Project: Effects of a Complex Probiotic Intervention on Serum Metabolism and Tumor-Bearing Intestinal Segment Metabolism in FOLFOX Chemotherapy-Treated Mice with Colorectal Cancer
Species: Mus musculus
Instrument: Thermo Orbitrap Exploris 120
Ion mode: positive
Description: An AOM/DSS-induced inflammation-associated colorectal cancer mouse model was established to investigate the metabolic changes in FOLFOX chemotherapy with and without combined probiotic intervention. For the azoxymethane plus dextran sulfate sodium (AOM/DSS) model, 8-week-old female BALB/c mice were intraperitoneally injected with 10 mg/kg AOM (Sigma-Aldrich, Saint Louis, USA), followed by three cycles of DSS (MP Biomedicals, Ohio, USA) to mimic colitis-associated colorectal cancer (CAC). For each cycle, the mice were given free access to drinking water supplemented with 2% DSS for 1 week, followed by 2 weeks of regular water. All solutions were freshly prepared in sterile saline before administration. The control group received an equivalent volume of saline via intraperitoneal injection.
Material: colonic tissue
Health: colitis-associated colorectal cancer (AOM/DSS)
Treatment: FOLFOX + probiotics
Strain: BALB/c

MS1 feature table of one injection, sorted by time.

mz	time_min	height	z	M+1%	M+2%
173.085	1.20	1.9e5	-	-	-
869.080	1.20	1.7e5	-	-	-
980.078	1.20	1.7e5	-	-	-
1033.081	1.20	1.5e5	-	-	-
472.555	1.20	1.5e5	-	-	-
417.554	1.20	1.5e5	-	-	-
473.553	1.20	1.4e5	-	-	-
666.054	1.20	1.4e5	-	-	-
365.550	1.20	1.3e5	-	-	-
341.044	1.20	1.3e5	-	-	-
872.576	1.20	1.3e5	-	-	-
825.064	1.20	1.1e5	-	-	-
452.044	1.20	1.0e5	-	-	-
1186.101	1.20	8.3e4	-	-	-
416.556	1.20	8.1e4	-	-	-
180.032	1.21	4.1e5	-	-	-
339.047	1.21	2.7e5	-	-	-
610.184	1.21	9.4e4	-	-	-
887.088	1.21	8.8e4	-	-	-
883.539	1.21	7.8e4	-	-	-
728.080	1.21	7.4e4	-	-	-
741.098	1.22	8.9e5	-	-	-
745.092	1.22	4.3e5	-	-	-
739.987	1.22	2.0e5	-	-	-
227.970	1.22	6.8e4	-	-	-
749.086	1.22	6.5e4	-	-	-
733.996	1.23	8.9e5	-	-	-
735.993	1.23	7.4e5	-	-	-
731.999	1.23	7.3e5	-	-	-
743.095	1.23	6.3e5	-	-	-
718.021	1.23	4.9e5	-	-	-
737.990	1.23	4.5e5	-	-	-
156.984	1.23	4.0e5	-	-	-
722.016	1.23	2.4e5	-	-	-
331.205	1.23	2.4e5	-	-	-
742.084	1.23	1.7e5	-	-	-
358.979	1.23	1.7e5	-	-	-
368.078	1.23	1.6e5	-	-	-
360.976	1.23	1.5e5	-	-	-
343.005	1.23	1.5e5	-	-	-
